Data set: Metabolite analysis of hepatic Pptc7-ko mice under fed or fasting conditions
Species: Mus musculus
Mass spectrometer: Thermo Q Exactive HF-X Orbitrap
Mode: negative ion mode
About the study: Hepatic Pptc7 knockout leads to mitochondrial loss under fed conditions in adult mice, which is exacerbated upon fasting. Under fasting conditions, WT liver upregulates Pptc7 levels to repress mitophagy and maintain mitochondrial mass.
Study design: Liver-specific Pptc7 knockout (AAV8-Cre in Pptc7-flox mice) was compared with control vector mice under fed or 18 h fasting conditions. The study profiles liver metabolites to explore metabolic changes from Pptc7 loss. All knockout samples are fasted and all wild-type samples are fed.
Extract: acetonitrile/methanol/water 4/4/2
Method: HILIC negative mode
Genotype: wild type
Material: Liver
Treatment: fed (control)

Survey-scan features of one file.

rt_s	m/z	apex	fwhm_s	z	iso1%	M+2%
725	141.048	2.5e6	3	-	-	-
726	141.123	5.1e6	10	-	-	-
726	141.426	6.7e5	7	-	-	-
726	140.985	3.8e6	5	1	4	-
726	278.986	8.0e5	8	-	-	-
726	298.931	8.0e5	8	-	-	-
727	178.972	2.9e6	17	-	-	-
727	140.606	1.3e6	3	-	-	-
727	582.980	1.2e6	7	-	-	-
727	122.021	1.2e6	13	-	-	-
727	360.989	1.1e6	8	-	-	-
727	486.006	8.0e5	6	-	-	-
727	337.236	7.7e5	10	-	-	-
727	664.983	6.8e5	5	-	-	-
728	567.006	2.9e6	6	1	15	11
728	181.009	2.2e6	9	-	-	-
728	427.018	1.2e6	5	-	-	-
728	291.007	9.6e5	6	-	-	-
728	225.994	8.2e5	7	-	-	-
728	522.952	6.3e5	6	-	-	-
728	307.997	6.2e5	6	-	-	-
728	254.961	4.9e6	74	-	-	-
728	551.032	4.0e6	5	1	18	-
728	345.015	2.2e6	6	-	-	-
728	358.945	1.7e6	8	1	15	-
728	263.012	1.6e6	8	1	11	-
728	633.035	1.5e6	5	1	25	-
728	282.957	1.3e6	8	-	-	-
728	649.009	1.3e6	4	1	24	-
728	116.971	1.2e6	12	-	-	-
728	260.976	1.0e6	9	-	-	-
728	440.949	1.0e6	7	-	-	-
728	442.992	8.8e5	6	-	-	-
728	194.939	8.2e5	13	-	-	-
728	209.004	7.7e5	9	-	-	-
728	410.987	7.5e5	6	-	-	-
728	171.027	7.5e5	11	-	-	-
728	456.922	7.3e5	10	-	-	-
728	141.515	6.5e5	6	-	-	-
728	373.010	6.2e5	5	-	-	-
728	538.926	6.1e5	6	-	-	-
728	715.038	5.9e5	3	-	-	-
729	99.005	2.3e6	9	-	-	-
729	91.029	1.1e6	15	-	-	-
729	127.996	7.0e5	9	-	-	-
729	364.960	5.9e5	7	-	-	-
729	140.608	5.9e5	4	-	-	-
730	140.986	4.2e6	4	1	4	9
730	336.963	7.2e5	7	1	22	-
730	176.983	6.1e5	22	-	-	-
730	276.942	1.6e6	10	-	-	-
730	222.804	8.5e5	8	-	-	-
732	141.047	2.4e6	10	-	-	-
732	299.006	7.0e5	11	-	-	-
733	336.909	6.0e5	13	-	-	-
733	114.935	7.7e5	16	-	-	-
734	148.969	8.3e5	46	-	-	-
735	155.124	7.1e5	23	-	-	-
736	82.953	2.0e6	7	-	-	-
736	68.013	6.7e5	73	-	-	-
736	114.935	6.3e5	4	-	-	-
736	146.850	6.2e5	14	-	-	-
736	91.029	1.2e6	39	-	-	-
737	99.006	9.7e5	2	-	-	-
737	123.901	6.2e5	108	-	-	-
739	101.023	2.1e6	38	1	6	-
740	330.901	9.9e5	25	-	-	-
741	78.958	2.2e6	12	-	-	-
742	204.936	7.4e5	13	-	-	-
743	202.938	2.0e6	12	-	-	-
743	154.876	1.2e6	16	-	-	-
745	96.975	1.6e6	140	-	-	-
747	221.060	1.0e6	6	1	10	-
747	136.990	1.8e6	33	-	-	-
747	76.969	7.9e5	11	-	-	-
748	174.947	2.2e6	125	-	-	-
748	172.810	1.2e6	3	-	-	-
748	173.102	7.2e5	3	-	-	-
748	253.086	1.9e6	4	1	9	-
750	120.037	1.2e6	24	-	-	-
750	76.969	8.8e5	6	-	-	-
751	141.047	6.8e5	12	-	-	-
752	82.953	2.4e6	16	-	-	-
756	136.990	1.8e6	9	-	-	-
758	133.013	1.8e6	25	-	-	-
761	136.990	2.0e6	7	-	-	-
762	88.039	1.7e6	25	-	-	-
766	101.023	1.8e6	14	-	-	-
769	136.990	1.9e6	8	-	-	-
769	270.003	6.2e5	114	-	-	-
771	217.989	2.0e6	5	-	-	-
771	172.810	6.4e5	4	-	-	-
771	78.958	4.8e6	6	-	-	-
771	222.014	1.7e6	5	-	-	-
771	295.966	1.6e6	5	-	-	-
772	133.013	2.0e6	10	-	-	-
773	101.023	1.7e6	3	-	-	-
775	155.124	9.0e5	4	-	-	-
775	141.123	7.1e5	4	-	-	-
776	88.039	1.6e6	6	-	-	-
776	124.001	1.0e6	44	-	-	-
776	76.969	1.0e6	26	-	-	-
777	154.876	1.2e6	4	-	-	-
777	172.810	1.2e6	4	-	-	-
777	140.907	9.9e5	4	-	-	-
777	116.928	8.4e5	45	-	-	-
777	172.915	7.0e5	18	-	-	-
780	101.023	1.5e6	6	-	-	-
780	173.104	1.0e6	2	-	-	-
780	141.125	8.1e5	4	-	-	-
781	88.039	1.6e6	3	-	-	-
782	76.969	1.1e6	4	-	-	-
782	154.027	1.1e6	5	-	-	-
782	101.023	1.5e6	3	-	-	-
782	84.950	1.2e6	46	-	-	-
783	136.990	2.1e6	14	-	-	-
784	234.914	5.9e5	31	-	-	-
785	155.035	7.2e5	27	-	-	-
785	141.123	6.7e5	7	-	-	-
785	101.023	1.7e6	298	-	-	-
786	155.125	1.1e6	6	-	-	-
786	173.103	1.0e6	7	-	-	-
789	133.013	2.3e6	20	1	6	-
789	154.876	1.3e6	2	-	-	-
789	172.810	1.2e6	2	-	-	-
789	140.907	7.7e5	4	-	-	-
789	155.128	6.6e5	4	-	-	-
789	173.107	6.1e5	4	-	-	-
789	232.694	5.9e5	2	-	-	-
789	88.039	1.5e6	18	-	-	-
789	91.029	1.3e6	47	-	-	-
789	76.969	1.1e6	11	-	-	-
789	306.076	8.0e5	150	-	-	-
789	154.965	7.1e5	30	-	-	-
791	168.042	1.1e6	6	-	-	-
792	84.950	1.3e6	9	-	-	-
792	68.013	6.4e5	156	-	-	-
793	154.967	6.2e5	5	-	-	-
797	140.985	1.1e6	7	-	-	-
797	154.965	6.7e5	11	-	-	-
799	136.990	2.4e6	23	-	-	-
799	252.924	1.2e6	123	-	-	-
801	155.034	6.0e5	11	-	-	-
802	120.037	1.4e6	112	-	-	-
804	173.000	6.7e5	11	-	-	-
805	155.037	6.9e5	8	-	-	-
805	155.125	1.1e6	6	-	-	-
805	173.103	1.0e6	6	-	-	-
806	76.969	1.3e6	15	-	-	-
807	84.950	1.6e6	15	-	-	-
808	140.985	1.2e6	16	-	-	-
808	172.916	7.1e5	14	-	-	-
811	136.935	6.0e5	4	-	-	-
812	88.039	1.4e6	20	-	-	-
812	76.969	1.0e6	3	-	-	-
815	95.979	1.3e6	77	-	-	-
816	76.969	1.2e6	8	-	-	-
816	116.927	8.8e5	166	-	-	-
816	172.997	6.9e5	15	-	-	-
818	154.966	7.5e5	21	-	-	-
819	84.950	1.6e6	12	-	-	-
819	91.029	1.1e6	5	-	-	-
822	95.979	1.3e6	5	-	-	-
822	136.935	6.1e5	6	-	-	-
824	88.039	1.4e6	8	-	-	-
824	76.969	1.2e6	10	-	-	-
824	172.917	7.2e5	21	-	-	-
825	136.990	2.3e6	24	-	-	-
825	140.985	1.1e6	10	-	-	-
829	95.979	1.3e6	10	-	-	-
830	136.935	6.8e5	6	-	-	-
830	88.039	1.2e6	7	-	-	-
832	192.042	1.4e6	7	-	-	-
836	84.950	1.6e6	22	-	-	-
838	155.037	7.5e5	10	-	-	-
838	96.969	2.6e6	14	-	-	-
838	136.990	2.5e6	11	-	-	-
841	96.969	2.3e6	3	-	-	-
841	140.985	1.2e6	11	-	-	-
841	75.008	6.5e5	116	-	-	-
841	143.020	6.6e5	21	-	-	-
841	154.967	6.3e5	7	-	-	-
843	336.898	2.6e6	515	-	-	-
844	155.036	8.4e5	11	-	-	-
844	173.000	7.4e5	13	-	-	-
845	88.039	1.3e6	3	-	-	-
846	73.028	1.0e6	186	-	-	-
848	173.103	1.6e6	12	-	-	-
848	154.965	7.9e5	29	-	-	-
848	172.915	7.4e5	14	-	-	-
848	84.950	1.7e6	5	-	-	-
848	140.985	1.4e6	6	-	-	-
848	136.935	6.3e5	22	-	-	-
852	191.019	1.3e6	9	-	-	-
853	78.958	5.4e6	7	-	-	-
853	133.013	2.9e6	33	1	7	-
853	84.950	2.0e6	53	-	-	-
853	415.990	1.6e6	5	-	-	-
853	122.984	1.3e6	6	-	-	-
853	320.057	7.6e5	6	-	-	-
